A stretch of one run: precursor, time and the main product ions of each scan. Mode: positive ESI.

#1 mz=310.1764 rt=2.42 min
mass: [70.0501, 84.0660, 104.0417, 115.0816, 120.0747, 124.0653, 129.0954, 130.0775, 147.1059, 152.0648, 181.0966, 209.1290, 217.1331, 218.1367, 226.1548, 227.1252, 244.1655, 245.1626, 246.1321, 255.1111, 300.1739, 301.1749]
intensity: [23, 9, 19, 3, 23, 4, 11, 15, 43, 3, 4, 4, 33, 7, 25, 6, 100, 17, 5, 3, 18, 3]

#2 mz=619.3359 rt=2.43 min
mass: [104.0430, 120.0715, 129.0998, 147.1111, 169.1086, 201.1031, 217.1333, 226.1558, 227.1293, 229.1000, 244.1670, 245.1601, 256.1274, 342.1501, 358.1580, 376.1687, 377.1719, 391.2351, 488.2874, 488.5531, 489.2888, 601.3192]
intensity: [13, 9, 7, 13, 6, 15, 17, 17, 7, 12, 100, 28, 7, 6, 13, 37, 8, 24, 8, 6, 6, 6]

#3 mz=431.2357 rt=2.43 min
mass: [70.0497, 116.0621, 120.0756, 141.0944, 147.0970, 159.0881, 167.1111, 169.0927, 170.0916, 186.1658, 201.1219, 205.1000, 217.1327, 244.1663, 245.1334, 246.1521, 263.1420, 270.1231, 281.0881, 316.1602, 360.1945, 391.2210]
intensity: [14, 16, 23, 41, 10, 16, 11, 100, 10, 10, 14, 11, 60, 48, 53, 11, 14, 19, 16, 13, 12, 18]

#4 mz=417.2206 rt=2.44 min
mass: [70.0477, 72.0630, 116.0625, 120.0726, 127.0798, 128.0785, 145.0449, 155.0770, 156.0793, 159.1112, 189.1108, 199.1792, 212.1026, 217.1337, 226.1505, 229.1541, 236.1489, 244.1694, 263.1411, 274.1591, 286.1764, 353.1146]
intensity: [6, 5, 18, 6, 51, 9, 5, 100, 12, 6, 4, 7, 4, 11, 5, 5, 4, 7, 12, 8, 4, 4]

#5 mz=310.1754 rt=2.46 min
mass: [70.0487, 84.0680, 104.0448, 120.0733, 121.0800, 122.0781, 129.0925, 130.0774, 147.1090, 153.0963, 157.0893, 174.9972, 180.0761, 196.0608, 209.1272, 217.1317, 218.1299, 226.1555, 227.1325, 244.1644, 245.1504, 300.1679]
intensity: [33, 30, 16, 23, 7, 6, 5, 15, 57, 11, 4, 5, 5, 4, 6, 45, 11, 23, 7, 100, 7, 10]

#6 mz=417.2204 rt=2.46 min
mass: [70.0491, 116.0599, 120.0724, 121.0734, 127.0797, 128.0778, 155.0761, 156.0770, 217.1317, 244.1653, 245.1307, 263.1357, 274.1547, 302.1529]
intensity: [7, 4, 13, 5, 55, 3, 100, 5, 4, 5, 5, 8, 5, 4]

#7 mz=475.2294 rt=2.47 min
mass: [70.0477, 110.0699, 120.0720, 126.0470, 153.0647, 163.1140, 171.0730, 178.1311, 185.1669, 209.1055, 213.0691, 215.1397, 218.1325, 219.0784, 221.0796, 226.1472, 229.1544, 230.1568, 255.0268, 267.1171, 363.1501, 378.2265]
intensity: [9, 5, 4, 6, 5, 5, 28, 5, 4, 5, 7, 5, 5, 15, 5, 7, 100, 18, 4, 4, 5, 4]

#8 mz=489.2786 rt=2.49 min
mass: [70.0499, 86.0840, 116.0624, 126.0500, 136.0689, 137.0727, 183.1463, 211.1431, 212.1449, 217.1323, 233.1282, 234.1316, 245.1290, 261.1240, 262.1248, 263.1423, 279.1344, 280.1353, 374.2122, 376.1857, 377.1949, 489.2796]
intensity: [9, 9, 25, 4, 49, 7, 55, 72, 13, 6, 100, 12, 5, 77, 11, 16, 56, 5, 11, 17, 5, 6]

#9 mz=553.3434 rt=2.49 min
mass: [86.0838, 167.0769, 183.1461, 184.1071, 195.0732, 211.1435, 212.1022, 213.1049, 229.1554, 230.1583, 239.1376, 267.1339, 307.1775, 308.1648, 309.1483, 325.1884, 326.1796, 343.1985, 423.2260, 440.2505, 441.2549, 553.3357]
intensity: [3, 10, 13, 8, 7, 16, 51, 4, 100, 14, 7, 8, 5, 5, 16, 22, 10, 11, 4, 23, 5, 8]

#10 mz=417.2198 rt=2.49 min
mass: [70.0491, 97.8994, 116.0608, 120.0740, 121.0729, 127.0795, 128.0821, 130.0722, 147.1143, 155.0777, 156.0819, 169.1195, 172.0667, 188.0753, 227.0428, 229.1565, 244.1577, 245.1214, 267.1067, 296.1386, 375.0278, 400.1722]
intensity: [17, 7, 16, 25, 14, 86, 9, 9, 6, 100, 10, 8, 7, 10, 7, 6, 13, 10, 7, 9, 6, 7]

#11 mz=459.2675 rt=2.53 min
mass: [70.0500, 98.0479, 169.1297, 195.1145, 197.1266, 263.1410, 264.1428, 348.1829, 360.1939, 361.1967]
intensity: [6, 5, 31, 4, 21, 100, 12, 4, 67, 11]

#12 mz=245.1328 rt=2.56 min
mass: [70.0518, 91.0448, 98.0486, 102.0426, 103.0432, 104.0486, 120.0738, 121.0803, 125.0581, 148.0719, 153.0617, 154.0691, 155.0691, 156.0745, 158.0098, 172.1071, 173.1100, 189.1336, 217.1326, 228.1203]
intensity: [8, 4, 19, 3, 15, 3, 36, 3, 5, 7, 14, 100, 5, 5, 3, 12, 8, 8, 14, 3]

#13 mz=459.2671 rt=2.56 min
mass: [70.0464, 72.0632, 98.0501, 126.0473, 166.0838, 167.1131, 169.1311, 170.1397, 195.1068, 197.1263, 198.1298, 229.1536, 263.1390, 264.1437, 348.1903, 360.1926, 361.1966]
intensity: [8, 4, 8, 3, 3, 5, 26, 4, 4, 13, 3, 4, 100, 13, 3, 82, 13]

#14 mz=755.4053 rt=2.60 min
mass: [86.0827, 167.0770, 184.1055, 195.0754, 212.1022, 213.1047, 229.1549, 230.1593, 309.1506, 316.1531, 326.1765, 343.2000, 413.2047, 423.2251, 440.2545, 441.2546, 482.2323, 527.2476]
intensity: [3, 7, 9, 5, 85, 8, 100, 12, 6, 9, 5, 11, 6, 6, 77, 18, 4, 7]

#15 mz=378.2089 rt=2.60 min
mass: [70.0488, 86.0820, 115.0751, 139.0788, 150.0506, 157.0556, 167.0766, 168.0773, 175.0701, 183.1468, 184.1036, 195.0740, 203.0608, 212.1044, 229.1530, 230.1591, 239.1396, 263.1406, 283.1162, 308.1629, 309.1422, 316.1442]
intensity: [24, 17, 14, 9, 8, 30, 74, 9, 18, 14, 19, 12, 24, 49, 100, 16, 14, 12, 8, 8, 28, 13]

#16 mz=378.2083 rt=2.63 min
mass: [70.0479, 86.0862, 110.0633, 116.0685, 120.0730, 121.0783, 144.0532, 167.0731, 169.1361, 175.0647, 177.0608, 183.1428, 200.1068, 211.1382, 212.1095, 214.0659, 229.1526, 231.0365, 245.1289, 263.1372, 325.1258, 334.1406]
intensity: [10, 17, 12, 9, 28, 10, 8, 12, 9, 15, 9, 9, 9, 9, 9, 11, 100, 11, 23, 11, 11, 9]

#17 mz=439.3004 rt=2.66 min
mass: [70.0494, 86.0845, 98.0492, 116.0625, 183.1470, 184.1495, 211.1443, 212.1463, 229.1546, 324.2313, 326.2093]
intensity: [10, 12, 4, 19, 90, 9, 100, 12, 29, 6, 18]

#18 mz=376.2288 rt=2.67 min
mass: [70.0506, 93.0598, 98.0501, 103.0430, 118.0550, 119.0405, 120.0740, 121.0731, 164.0763, 169.0534, 175.1240, 183.1470, 185.0804, 187.1003, 217.1370, 218.1139, 229.1561, 230.1545, 236.1023, 242.1146, 244.1655, 320.1230]
intensity: [16, 6, 8, 6, 5, 6, 36, 7, 6, 6, 6, 13, 6, 6, 10, 6, 100, 13, 6, 5, 6, 5]

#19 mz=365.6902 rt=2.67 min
mass: [70.0459, 82.0474, 109.0692, 120.0713, 130.0817, 139.0774, 147.1091, 167.0773, 168.0806, 170.0577, 208.1482, 210.1116, 215.0868, 217.1325, 218.1344, 226.1521, 227.1470, 244.1642, 245.1594, 260.1627, 271.9941, 362.2159]
intensity: [6, 6, 6, 8, 10, 8, 13, 100, 11, 5, 6, 6, 8, 24, 13, 13, 6, 58, 22, 8, 7, 6]

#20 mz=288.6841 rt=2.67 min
mass: [81.0285, 86.0833, 93.0312, 95.0517, 102.0811, 110.0619, 111.0768, 116.0656, 121.0310, 131.0556, 136.0873, 138.0426, 142.0862, 160.0917, 161.0950, 165.1313, 178.1322, 179.1326, 206.1313, 223.1586, 224.1613, 251.1488]
intensity: [6, 8, 10, 9, 6, 100, 5, 17, 5, 6, 5, 7, 6, 7, 8, 12, 85, 7, 7, 68, 8, 30]

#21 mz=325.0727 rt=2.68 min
mass: [70.0478, 70.9794, 94.0525, 110.0634, 120.0396, 124.0796, 137.0035, 146.0242, 147.0294, 148.0204, 153.0334, 159.0610, 172.0384, 173.0382, 175.0818, 178.0260, 180.0468, 190.0309, 191.0373, 192.0266, 300.0567, 325.0714]
intensity: [7, 7, 7, 7, 9, 6, 8, 20, 6, 11, 6, 7, 49, 8, 10, 7, 13, 100, 8, 15, 6, 8]

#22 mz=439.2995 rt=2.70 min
mass: [70.0497, 86.0831, 98.0491, 116.0630, 183.1473, 184.1476, 211.1431, 212.1468, 229.1532, 324.2289, 326.2096, 327.2115]
intensity: [7, 13, 4, 18, 87, 11, 100, 12, 41, 9, 19, 3]

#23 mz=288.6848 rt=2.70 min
mass: [70.0486, 83.0468, 86.0829, 95.0472, 110.0628, 116.0624, 117.0667, 122.0642, 128.0664, 178.1305, 179.1329, 193.1358, 206.1305, 223.1543, 224.1551, 234.1246, 251.1538, 286.1769]
intensity: [15, 4, 3, 3, 100, 18, 3, 5, 3, 55, 8, 3, 5, 63, 12, 4, 24, 5]

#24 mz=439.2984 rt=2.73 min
mass: [70.0496, 86.0826, 116.0628, 117.0666, 126.0472, 183.1478, 184.1499, 195.1065, 211.1425, 212.1466, 229.1552, 230.1618, 308.2007, 324.2274, 326.2113, 327.2165]
intensity: [10, 9, 15, 5, 4, 90, 11, 9, 100, 14, 32, 3, 3, 8, 25, 6]

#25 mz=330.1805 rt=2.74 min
mass: [70.0524, 72.0631, 86.0832, 102.0425, 118.0773, 120.0728, 137.0659, 152.0917, 169.0924, 170.0950, 183.1113, 199.1108, 217.1326, 218.1347, 225.1295, 227.1050, 245.1248, 246.1265, 270.1597, 271.1665, 298.1516, 299.1605]
intensity: [12, 23, 14, 16, 19, 43, 12, 19, 100, 15, 15, 30, 68, 17, 15, 15, 20, 13, 31, 25, 71, 17]

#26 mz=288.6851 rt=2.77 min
mass: [70.0472, 86.0828, 93.0351, 95.0481, 110.0631, 111.0628, 116.0612, 150.0701, 178.1300, 179.1323, 181.1073, 183.1461, 193.1318, 206.1219, 207.1286, 220.1457, 223.1549, 224.1575, 251.1508]
intensity: [19, 6, 6, 6, 100, 6, 14, 4, 64, 10, 4, 3, 6, 9, 3, 3, 75, 7, 24]

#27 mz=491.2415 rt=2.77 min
mass: [87.0471, 98.0446, 104.0439, 116.0657, 120.0721, 130.0359, 133.0260, 136.0703, 181.0956, 185.1671, 201.1051, 217.1345, 229.1330, 241.1138, 245.1252, 246.1310, 263.1390, 328.1595, 340.7209, 360.2036, 376.1700, 377.1721]
intensity: [10, 20, 28, 18, 63, 12, 10, 17, 15, 18, 32, 100, 18, 11, 53, 12, 45, 12, 12, 13, 56, 12]

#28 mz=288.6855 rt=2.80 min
mass: [70.0499, 86.0862, 93.0329, 95.0505, 101.0146, 110.0615, 111.0638, 116.0638, 120.0753, 122.0472, 161.1013, 165.1229, 178.1314, 179.1243, 184.1535, 189.0941, 205.1426, 217.0982, 223.1549, 224.1579, 251.1496, 270.1813]
intensity: [4, 7, 6, 10, 5, 100, 13, 15, 5, 5, 7, 4, 55, 7, 4, 4, 5, 5, 28, 8, 5, 4]

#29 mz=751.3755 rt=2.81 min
mass: [70.0499, 166.0856, 169.1311, 170.1324, 197.1274, 198.1370, 209.0887, 227.1005, 233.1294, 261.1221, 263.1391, 264.1461, 316.1890, 326.1713, 342.1914, 360.1949, 374.1641, 375.1657, 461.2377, 489.2403, 490.2384, 588.3022]
intensity: [13, 15, 13, 8, 38, 9, 16, 10, 37, 54, 100, 14, 10, 36, 17, 27, 13, 10, 16, 69, 21, 16]

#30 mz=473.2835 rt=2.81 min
mass: [70.0531, 71.0545, 116.0685, 120.0743, 122.0147, 165.0799, 183.1489, 211.1383, 215.1334, 217.1326, 218.1373, 229.0628, 229.1549, 230.1615, 240.0657, 245.1275, 251.1277, 281.1202, 284.1206, 305.9034, 376.2292, 377.2234]
intensity: [6, 6, 4, 7, 4, 4, 12, 4, 4, 43, 7, 4, 100, 4, 4, 13, 4, 4, 4, 5, 4, 4]

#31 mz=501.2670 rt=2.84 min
mass: [120.0721, 136.0666, 155.0772, 183.1483, 184.0740, 211.1384, 212.1027, 213.0839, 217.1329, 229.0959, 230.1138, 231.1171, 233.1262, 240.1681, 245.1242, 252.1342, 261.1256, 301.1928, 337.2232, 338.2288, 365.2173, 408.1985]
intensity: [14, 21, 68, 26, 26, 16, 14, 41, 20, 54, 100, 19, 35, 16, 20, 22, 27, 21, 60, 21, 19, 18]

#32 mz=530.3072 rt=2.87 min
mass: [70.0499, 120.0746, 127.0813, 155.0779, 217.1335, 229.1563, 230.1577, 245.1302, 274.1557, 284.1388, 302.1523]
intensity: [4, 4, 24, 35, 5, 100, 14, 3, 3, 6, 4]

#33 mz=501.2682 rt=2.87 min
mass: [70.0492, 115.0749, 120.0757, 127.0806, 133.0551, 136.0701, 155.0774, 183.1472, 204.1360, 213.0871, 217.1343, 230.1111, 233.1250, 240.1722, 245.1310, 252.1340, 261.1237, 301.1907, 302.1507, 337.2220, 338.2327, 365.2260]
intensity: [18, 10, 10, 11, 10, 33, 36, 41, 13, 38, 19, 100, 15, 10, 21, 27, 24, 16, 12, 46, 11, 19]

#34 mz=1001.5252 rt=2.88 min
mass: [136.0675, 155.0757, 183.1484, 217.1272, 229.1525, 230.1155, 231.1187, 233.1257, 252.1334, 261.1201, 302.1558, 337.2247, 338.2284, 365.2206, 366.2224, 408.2018, 512.2857, 530.2944, 594.3258, 595.3314, 772.4035, 1001.5139]
intensity: [11, 15, 25, 13, 22, 88, 13, 27, 34, 23, 11, 92, 16, 100, 27, 20, 15, 19, 85, 30, 16, 40]

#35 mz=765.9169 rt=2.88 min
mass: [120.0731, 127.0822, 155.0760, 183.1449, 229.1551, 230.1500, 245.1293, 252.1349, 261.1277, 274.1565, 284.1358, 302.1505, 337.2271, 365.2188, 366.2181, 371.2130, 376.2213, 390.1871, 399.2036, 530.2974, 531.2927, 594.3276]
intensity: [5, 8, 26, 12, 100, 17, 5, 4, 3, 4, 4, 9, 10, 8, 3, 6, 12, 5, 4, 23, 5, 8]

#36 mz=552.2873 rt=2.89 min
mass: [84.0285, 86.0863, 155.0729, 166.0747, 211.1472, 213.1532, 229.1543, 230.1561, 235.1240, 261.0889, 267.1086, 269.1006, 285.1318, 296.1438, 301.1620, 342.1413, 343.1564, 421.1825, 438.2022, 439.1934, 440.1978, 505.2193]
intensity: [14, 26, 26, 17, 17, 18, 72, 18, 19, 15, 20, 17, 22, 21, 21, 65, 15, 15, 30, 100, 22, 20]

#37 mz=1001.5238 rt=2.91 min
mass: [155.0745, 183.1482, 217.1327, 230.1140, 233.1273, 240.1676, 252.1345, 261.1277, 337.2267, 338.2247, 365.2165, 366.2259, 399.1988, 408.1829, 485.2901, 535.2961, 577.3062, 594.3259, 595.3331, 741.3997, 744.3992, 1001.5134]
intensity: [22, 23, 13, 63, 29, 17, 38, 23, 100, 23, 68, 14, 16, 17, 17, 9, 10, 45, 28, 15, 9, 34]

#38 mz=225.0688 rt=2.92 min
mass: [120.0301, 125.0399, 152.0467, 170.0563, 171.0502, 178.0291, 179.0568, 180.0582, 181.0728, 182.0747, 197.0688, 207.0542, 208.0645, 225.0680]
intensity: [3, 3, 7, 6, 3, 5, 100, 10, 5, 4, 7, 23, 4, 13]

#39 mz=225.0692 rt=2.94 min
mass: [129.0271, 152.0405, 153.0398, 154.0519, 179.0568, 180.0576, 181.0737, 196.0870, 197.0657, 207.0516, 208.0670, 225.0680]
intensity: [5, 12, 9, 3, 100, 18, 4, 3, 12, 28, 3, 21]

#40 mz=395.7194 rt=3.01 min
mass: [70.0503, 86.0860, 118.0615, 120.0707, 136.0687, 155.0727, 169.1290, 182.0782, 215.1112, 217.1302, 224.1033, 229.1501, 230.1558, 233.1278, 234.1333, 245.1258, 246.1291, 261.1233, 286.1649, 290.1467, 302.1408, 390.1706]
intensity: [28, 23, 14, 12, 71, 11, 21, 11, 13, 100, 10, 46, 13, 21, 11, 36, 24, 35, 11, 11, 11, 12]

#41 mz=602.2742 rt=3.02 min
mass: [70.0490, 116.0620, 167.0793, 168.0806, 215.0738, 217.1317, 218.1432, 229.1487, 243.1308, 245.1273, 252.1436, 257.1037, 263.1416, 312.1169, 340.1367, 356.1266, 360.1891, 367.2177, 412.2053, 463.7142, 538.1883, 589.3121]
intensity: [14, 24, 22, 7, 10, 100, 12, 7, 8, 41, 7, 12, 12, 8, 28, 7, 11, 10, 8, 10, 8, 7]

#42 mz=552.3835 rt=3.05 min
mass: [70.0522, 183.1463, 184.1493, 211.1413, 212.1481, 229.1534, 230.1575, 231.1596, 255.1687, 306.2193, 324.2317, 342.2414, 421.2809, 439.2885, 552.3843]
intensity: [4, 32, 4, 59, 10, 100, 15, 5, 5, 5, 8, 5, 4, 5, 4]

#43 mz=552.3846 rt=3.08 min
mass: [86.0839, 183.1463, 211.1419, 212.1474, 229.1543, 230.1592, 306.2140, 324.2318, 421.2768, 439.3011]
intensity: [5, 24, 36, 6, 100, 11, 7, 10, 4, 3]

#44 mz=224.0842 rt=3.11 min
mass: [152.0423, 153.0422, 171.0506, 179.0563, 180.0620, 181.0719, 196.0839, 197.0668, 207.0528, 208.0546]
intensity: [11, 6, 5, 100, 21, 15, 3, 9, 52, 8]

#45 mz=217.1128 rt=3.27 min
mass: [128.0442, 130.0647, 131.0698, 132.0716, 138.9499, 145.0492, 159.0624, 160.0670, 161.1495, 172.0735, 173.0736, 174.0790, 197.0972, 200.0704]
intensity: [7, 7, 7, 6, 9, 8, 100, 28, 10, 33, 15, 6, 15, 8]

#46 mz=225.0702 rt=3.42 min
mass: [152.0447, 153.0423, 170.0571, 179.0580, 180.0598, 197.0694, 207.0547, 208.0570]
intensity: [6, 4, 3, 100, 16, 8, 29, 5]

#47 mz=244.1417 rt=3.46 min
mass: [89.0270, 130.0547, 144.0379, 146.0493, 158.0555, 159.0626, 160.0674, 162.0538, 172.0732, 174.0541, 175.0597, 176.0674, 177.0439, 183.0652, 184.0737, 185.0764, 186.0912, 187.0889, 198.0922, 210.0929, 212.1086, 216.1040]
intensity: [8, 7, 13, 12, 36, 100, 7, 22, 36, 6, 11, 12, 6, 9, 20, 7, 6, 6, 12, 6, 25, 15]

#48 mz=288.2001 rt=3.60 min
mass: [120.0366, 130.0550, 148.0585, 158.0537, 159.0643, 160.0665, 162.0539, 170.0569, 175.0598, 176.0141, 177.0602, 184.0691, 185.0743, 186.0827, 187.1056, 198.0863, 199.0934, 210.0922, 240.1339, 270.1826, 271.1840, 286.1811]
intensity: [23, 33, 21, 24, 78, 55, 27, 21, 31, 19, 22, 28, 27, 47, 27, 51, 37, 27, 26, 39, 21, 100]

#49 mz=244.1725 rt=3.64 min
mass: [119.0610, 130.0586, 131.0625, 146.0531, 158.0550, 158.9720, 159.0634, 160.0635, 162.0489, 168.0797, 172.0723, 174.0533, 175.0591, 184.0702, 185.0778, 186.0833, 187.0883, 198.0916, 202.1493, 216.1032, 242.1513, 244.1698]
intensity: [4, 4, 6, 11, 7, 4, 66, 11, 4, 4, 23, 12, 10, 25, 14, 14, 5, 5, 4, 4, 20, 100]

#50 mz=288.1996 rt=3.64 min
mass: [130.0573, 146.0565, 147.0598, 158.0571, 159.0618, 160.0669, 162.0563, 171.0560, 172.0701, 175.0638, 184.0699, 185.0780, 186.0872, 198.0845, 199.0887, 210.1016, 212.0927, 240.1341, 269.1679, 270.1845, 286.1812, 288.1981]
intensity: [8, 8, 9, 13, 18, 13, 10, 7, 18, 22, 13, 11, 18, 10, 8, 8, 8, 7, 7, 22, 25, 100]

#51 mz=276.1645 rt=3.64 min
mass: [116.0478, 117.0661, 119.0610, 137.0105, 155.9962, 159.0612, 161.0497, 162.0489, 175.0582, 176.0636, 178.0456, 183.0647, 186.0833, 188.0685, 202.0813, 222.1228, 233.1236, 242.2625, 256.1675, 258.1479, 273.2139, 274.1830]
intensity: [7, 9, 8, 9, 7, 17, 8, 16, 100, 6, 8, 19, 25, 30, 7, 10, 8, 6, 8, 28, 11, 69]

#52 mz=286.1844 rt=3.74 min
mass: [146.0500, 158.0548, 159.0671, 160.0702, 162.0518, 172.0732, 175.0597, 176.0662, 177.0719, 183.0655, 184.0724, 186.0924, 187.0578, 188.0705, 198.0883, 199.1179, 200.0971, 212.0995, 240.1384, 242.1562, 270.1843, 286.1809]
intensity: [30, 46, 52, 11, 20, 32, 32, 14, 9, 32, 43, 12, 14, 11, 56, 10, 10, 10, 11, 10, 41, 100]

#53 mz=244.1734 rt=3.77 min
mass: [92.0535, 119.0608, 120.0520, 130.0574, 144.0373, 146.0475, 147.0596, 159.0648, 160.0655, 162.0486, 168.0777, 172.0729, 173.0772, 175.0595, 184.0722, 185.0792, 186.0885, 199.0928, 200.1060, 201.0629, 221.0692, 242.1465]
intensity: [5, 5, 5, 18, 6, 9, 10, 100, 21, 5, 9, 53, 20, 13, 31, 33, 10, 5, 8, 6, 5, 25]

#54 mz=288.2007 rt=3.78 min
mass: [145.0489, 146.0552, 158.0532, 159.0650, 160.0662, 162.0482, 172.0696, 174.0535, 175.0601, 176.0628, 183.0592, 184.0727, 185.0774, 186.0856, 188.0716, 198.0885, 227.1283, 268.1714, 269.3187, 270.1826, 271.1935, 286.1779]
intensity: [11, 27, 14, 79, 15, 23, 19, 20, 27, 38, 17, 44, 15, 45, 18, 31, 13, 18, 12, 72, 16, 100]

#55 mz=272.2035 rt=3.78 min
mass: [130.0571, 141.0615, 146.0486, 147.0673, 158.0526, 159.0625, 160.0665, 162.0486, 168.0813, 172.0753, 173.0742, 175.0593, 183.0644, 184.0731, 185.0798, 186.0851, 190.0817, 198.0887, 199.0974, 213.1148, 270.1851, 272.2007]
intensity: [3, 3, 3, 2, 4, 40, 5, 4, 5, 9, 2, 3, 3, 21, 11, 9, 2, 9, 2, 2, 21, 100]

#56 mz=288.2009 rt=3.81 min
mass: [130.0574, 147.0599, 158.0572, 159.0637, 160.0708, 162.0507, 168.0763, 172.0730, 174.0533, 175.0604, 176.0655, 184.0738, 186.0872, 188.0701, 189.0737, 198.0909, 199.0949, 268.1698, 270.1852, 271.1909, 272.1860, 286.1808]
intensity: [4, 4, 5, 60, 21, 8, 6, 28, 5, 17, 5, 14, 19, 4, 5, 14, 6, 5, 100, 18, 4, 49]

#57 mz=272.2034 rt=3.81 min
mass: [102.0808, 120.0387, 130.0574, 144.0376, 146.0567, 159.0626, 160.0733, 162.0514, 171.1145, 172.0715, 173.0781, 175.0603, 183.0562, 184.0720, 185.0804, 186.0863, 198.0904, 210.0833, 212.1022, 217.1823, 270.1886, 272.2010]
intensity: [3, 4, 3, 3, 5, 31, 3, 2, 4, 18, 6, 6, 3, 20, 11, 8, 5, 3, 3, 3, 45, 100]

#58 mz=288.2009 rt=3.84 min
mass: [146.0561, 147.0677, 158.0562, 159.0627, 160.0686, 161.0686, 162.0491, 172.0720, 175.0598, 176.0566, 183.0666, 184.0681, 185.0818, 186.0830, 188.0768, 198.0911, 199.1165, 268.1697, 270.1851, 271.1894, 286.1801, 288.1976]
intensity: [4, 5, 8, 39, 12, 4, 10, 14, 8, 4, 3, 21, 7, 12, 3, 23, 4, 5, 39, 8, 48, 100]

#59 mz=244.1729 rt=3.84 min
mass: [120.0368, 132.0744, 146.0537, 147.0676, 156.0759, 159.0627, 160.0651, 162.0489, 168.0814, 169.0823, 172.0724, 173.0755, 174.0873, 175.0583, 184.0725, 185.0773, 188.0699, 190.0821, 200.0883, 214.0840, 242.1520, 244.1692]
intensity: [2, 2, 4, 2, 2, 57, 12, 2, 3, 2, 23, 4, 3, 16, 14, 10, 2, 2, 3, 2, 6, 100]

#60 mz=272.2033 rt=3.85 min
mass: [130.0573, 145.0415, 147.0598, 159.0626, 160.0714, 168.0794, 172.0728, 173.0795, 174.0789, 175.0641, 176.0717, 184.0728, 185.0808, 186.0829, 187.0971, 196.1229, 197.0792, 198.0860, 199.0893, 252.0727, 270.1870, 272.2002]
intensity: [3, 3, 8, 43, 4, 4, 21, 3, 3, 4, 2, 38, 19, 8, 2, 4, 2, 7, 4, 3, 32, 100]

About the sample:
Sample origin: Pseudomonas aeruginosa
MS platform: microTOF LC
Preparation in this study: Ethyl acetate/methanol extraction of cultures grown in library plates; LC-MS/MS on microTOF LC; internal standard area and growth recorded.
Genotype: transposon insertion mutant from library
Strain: PA14
Extract: ethyl acetate/methanol
Data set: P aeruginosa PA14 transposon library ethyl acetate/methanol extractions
